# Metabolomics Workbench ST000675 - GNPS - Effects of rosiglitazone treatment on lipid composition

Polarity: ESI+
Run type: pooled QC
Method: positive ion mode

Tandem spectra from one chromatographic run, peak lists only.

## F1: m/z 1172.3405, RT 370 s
m/z: 721.4786 Int.: 149
m/z: 758.5524 Int.: 885
m/z: 780.5487 Int.: 829
m/z: 781.5518 Int.: 622
m/z: 782.5588 Int.: 104
m/z: 782.5845 Int.: 173
m/z: 793.5972 Int.: 104
m/z: 804.5315 Int.: 114
m/z: 804.5661 Int.: 999
m/z: 1172.3298 Int.: 317

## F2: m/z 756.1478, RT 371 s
m/z: 124.9964 Int.: 53
m/z: 184.0738 Int.: 999
m/z: 185.0787 Int.: 65

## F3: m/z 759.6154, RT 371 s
m/z: 86.0981 Int.: 39
m/z: 125.0005 Int.: 99
m/z: 184.0730 Int.: 999
m/z: 185.0755 Int.: 427
m/z: 497.3433 Int.: 32
m/z: 757.1431 Int.: 96

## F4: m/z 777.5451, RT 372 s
m/z: 184.0754 Int.: 20
m/z: 478.2649 Int.: 27
m/z: 478.3300 Int.: 144
m/z: 502.3302 Int.: 145
m/z: 575.5013 Int.: 84
m/z: 637.4311 Int.: 32
m/z: 649.4099 Int.: 52
m/z: 664.2568 Int.: 16
m/z: 664.2854 Int.: 24
m/z: 713.4587 Int.: 17
m/z: 737.4601 Int.: 14
m/z: 758.5615 Int.: 43
m/z: 759.5781 Int.: 56
m/z: 777.5424 Int.: 999

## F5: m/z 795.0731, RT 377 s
m/z: 184.0745 Int.: 437
m/z: 185.0745 Int.: 103
m/z: 758.5529 Int.: 167
m/z: 780.5493 Int.: 113
m/z: 781.5444 Int.: 85
m/z: 783.5652 Int.: 127
m/z: 784.5880 Int.: 774
m/z: 785.5880 Int.: 999
m/z: 786.5742 Int.: 434
m/z: 786.5957 Int.: 473
m/z: 787.5791 Int.: 141
m/z: 787.6142 Int.: 325
m/z: 788.6033 Int.: 170
m/z: 795.0739 Int.: 302

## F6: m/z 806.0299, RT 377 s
m/z: 124.9996 Int.: 33
m/z: 184.0737 Int.: 535
m/z: 185.0742 Int.: 47
m/z: 622.4852 Int.: 136
m/z: 623.4985 Int.: 74
m/z: 623.5227 Int.: 87
m/z: 747.4839 Int.: 95
m/z: 747.5275 Int.: 54
m/z: 747.5839 Int.: 142
m/z: 784.5878 Int.: 980
m/z: 785.5914 Int.: 999
m/z: 786.5790 Int.: 83
m/z: 786.5984 Int.: 94

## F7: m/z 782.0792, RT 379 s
m/z: 124.9985 Int.: 31
m/z: 184.0708 Int.: 999
m/z: 599.5244 Int.: 103
m/z: 759.5723 Int.: 51
m/z: 759.6138 Int.: 115

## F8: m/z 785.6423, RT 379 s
m/z: 86.0982 Int.: 30
m/z: 124.9998 Int.: 87
m/z: 184.0723 Int.: 999
m/z: 185.0750 Int.: 403
m/z: 783.0721 Int.: 93

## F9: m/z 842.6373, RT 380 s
m/z: 184.0731 Int.: 145
m/z: 784.5856 Int.: 999
m/z: 842.6364 Int.: 243

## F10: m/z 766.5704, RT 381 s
m/z: 184.0734 Int.: 164
m/z: 581.5412 Int.: 86
m/z: 625.5204 Int.: 641
m/z: 766.5625 Int.: 999

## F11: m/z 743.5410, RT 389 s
m/z: 184.0732 Int.: 999
m/z: 185.0762 Int.: 173
m/z: 503.3323 Int.: 31
m/z: 601.5208 Int.: 39
m/z: 602.5227 Int.: 439

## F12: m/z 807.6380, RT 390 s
m/z: 184.0731 Int.: 249
m/z: 602.5153 Int.: 12
m/z: 623.4944 Int.: 17
m/z: 624.5086 Int.: 49
m/z: 624.5416 Int.: 8
m/z: 748.4958 Int.: 55
m/z: 782.5536 Int.: 13
m/z: 789.6265 Int.: 17
m/z: 807.6307 Int.: 999

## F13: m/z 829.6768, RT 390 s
m/z: 124.9984 Int.: 18
m/z: 184.0731 Int.: 283
m/z: 185.0766 Int.: 20
m/z: 742.5747 Int.: 303
m/z: 759.5646 Int.: 26
m/z: 769.6091 Int.: 33
m/z: 770.5129 Int.: 42
m/z: 770.5565 Int.: 36
m/z: 770.5990 Int.: 32
m/z: 771.6002 Int.: 278
m/z: 773.5861 Int.: 17
m/z: 814.5741 Int.: 16
m/z: 818.6032 Int.: 16
m/z: 829.6734 Int.: 999

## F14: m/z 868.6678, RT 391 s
m/z: 184.0732 Int.: 113
m/z: 810.6007 Int.: 999

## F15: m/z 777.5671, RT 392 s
m/z: 184.0744 Int.: 338
m/z: 385.2885 Int.: 52
m/z: 386.2792 Int.: 105
m/z: 387.2723 Int.: 306
m/z: 388.2775 Int.: 131
m/z: 388.2932 Int.: 79
m/z: 391.2779 Int.: 172
m/z: 605.5466 Int.: 98
m/z: 605.5671 Int.: 66
m/z: 719.5841 Int.: 143
m/z: 760.5780 Int.: 999
m/z: 761.6248 Int.: 37
m/z: 768.5934 Int.: 111
m/z: 772.5818 Int.: 37

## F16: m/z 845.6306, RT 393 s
m/z: 184.0730 Int.: 200
m/z: 185.0750 Int.: 25
m/z: 744.6033 Int.: 34
m/z: 745.6077 Int.: 16
m/z: 758.6024 Int.: 13
m/z: 761.5938 Int.: 51
m/z: 762.5977 Int.: 145
m/z: 782.5488 Int.: 21
m/z: 782.5724 Int.: 17
m/z: 787.6009 Int.: 16
m/z: 845.6306 Int.: 999

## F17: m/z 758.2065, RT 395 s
m/z: 124.9999 Int.: 34
m/z: 184.0733 Int.: 999
m/z: 185.0762 Int.: 30

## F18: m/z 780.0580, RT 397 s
m/z: 184.0750 Int.: 152
m/z: 445.2782 Int.: 22
m/z: 478.3307 Int.: 152
m/z: 479.3307 Int.: 36
m/z: 504.3438 Int.: 214
m/z: 505.3469 Int.: 66
m/z: 577.5286 Int.: 83
m/z: 578.5218 Int.: 81
m/z: 596.5349 Int.: 154
m/z: 651.4302 Int.: 64
m/z: 651.9462 Int.: 43
m/z: 720.5358 Int.: 167
m/z: 720.5631 Int.: 51
m/z: 780.0605 Int.: 999

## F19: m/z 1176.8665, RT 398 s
m/z: 184.0719 Int.: 262
m/z: 724.5135 Int.: 117
m/z: 760.5814 Int.: 999
m/z: 761.5851 Int.: 493
m/z: 782.5458 Int.: 81
m/z: 782.5814 Int.: 162
m/z: 783.5886 Int.: 162
m/z: 786.6020 Int.: 366
m/z: 798.5899 Int.: 341
m/z: 799.6392 Int.: 369
m/z: 810.6042 Int.: 165
m/z: 834.5980 Int.: 293
m/z: 834.6118 Int.: 363
m/z: 1176.8723 Int.: 779

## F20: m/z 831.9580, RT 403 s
m/z: 184.0736 Int.: 763
m/z: 185.0794 Int.: 119
m/z: 507.3554 Int.: 99
m/z: 648.5629 Int.: 74
m/z: 649.5098 Int.: 447
m/z: 772.5565 Int.: 406
m/z: 773.4980 Int.: 325
m/z: 773.5286 Int.: 203
m/z: 773.6261 Int.: 122
m/z: 786.5815 Int.: 396
m/z: 786.6102 Int.: 328
m/z: 786.6477 Int.: 164
m/z: 810.6039 Int.: 485
m/z: 811.5913 Int.: 999

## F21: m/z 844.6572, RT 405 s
m/z: 184.0732 Int.: 129
m/z: 786.6013 Int.: 999

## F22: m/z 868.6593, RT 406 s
m/z: 184.0720 Int.: 117
m/z: 810.5994 Int.: 999
m/z: 868.6588 Int.: 110

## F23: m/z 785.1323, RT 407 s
m/z: 125.0029 Int.: 34
m/z: 184.0726 Int.: 999
m/z: 185.0762 Int.: 135

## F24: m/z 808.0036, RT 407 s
m/z: 184.0722 Int.: 475
m/z: 185.0774 Int.: 38
m/z: 749.5144 Int.: 63
m/z: 786.6013 Int.: 999
m/z: 787.6033 Int.: 805
m/z: 788.5917 Int.: 141

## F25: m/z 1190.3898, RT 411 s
m/z: 184.0737 Int.: 107
m/z: 749.5131 Int.: 138
m/z: 774.5654 Int.: 52
m/z: 774.5981 Int.: 39
m/z: 774.6298 Int.: 35
m/z: 786.6000 Int.: 888
m/z: 788.6093 Int.: 49
m/z: 797.5923 Int.: 69
m/z: 808.5831 Int.: 999
m/z: 809.5845 Int.: 52
m/z: 810.5868 Int.: 35
m/z: 1190.3799 Int.: 820

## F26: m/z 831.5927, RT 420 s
m/z: 184.0734 Int.: 312
m/z: 506.3578 Int.: 144
m/z: 528.3449 Int.: 94
m/z: 689.4466 Int.: 28
m/z: 689.4800 Int.: 28
m/z: 772.5406 Int.: 29
m/z: 772.5690 Int.: 19
m/z: 773.6257 Int.: 596
m/z: 816.5923 Int.: 30
m/z: 831.5945 Int.: 999

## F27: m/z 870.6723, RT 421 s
m/z: 184.0737 Int.: 103
m/z: 812.6174 Int.: 999
m/z: 870.6664 Int.: 277

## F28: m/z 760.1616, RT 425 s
m/z: 125.0001 Int.: 32
m/z: 184.0733 Int.: 999
m/z: 741.6266 Int.: 35

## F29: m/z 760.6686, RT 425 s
m/z: 125.0004 Int.: 38
m/z: 184.0735 Int.: 999
m/z: 185.0767 Int.: 265
m/z: 742.6301 Int.: 81

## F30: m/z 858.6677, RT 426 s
m/z: 184.0724 Int.: 257
m/z: 186.0772 Int.: 35
m/z: 439.2692 Int.: 88
m/z: 474.2181 Int.: 33
m/z: 529.3176 Int.: 35
m/z: 587.3885 Int.: 37
m/z: 675.5190 Int.: 86
m/z: 771.6189 Int.: 107
m/z: 798.5394 Int.: 54
m/z: 799.5309 Int.: 74
m/z: 799.6404 Int.: 54
m/z: 800.6201 Int.: 999
m/z: 800.6662 Int.: 87
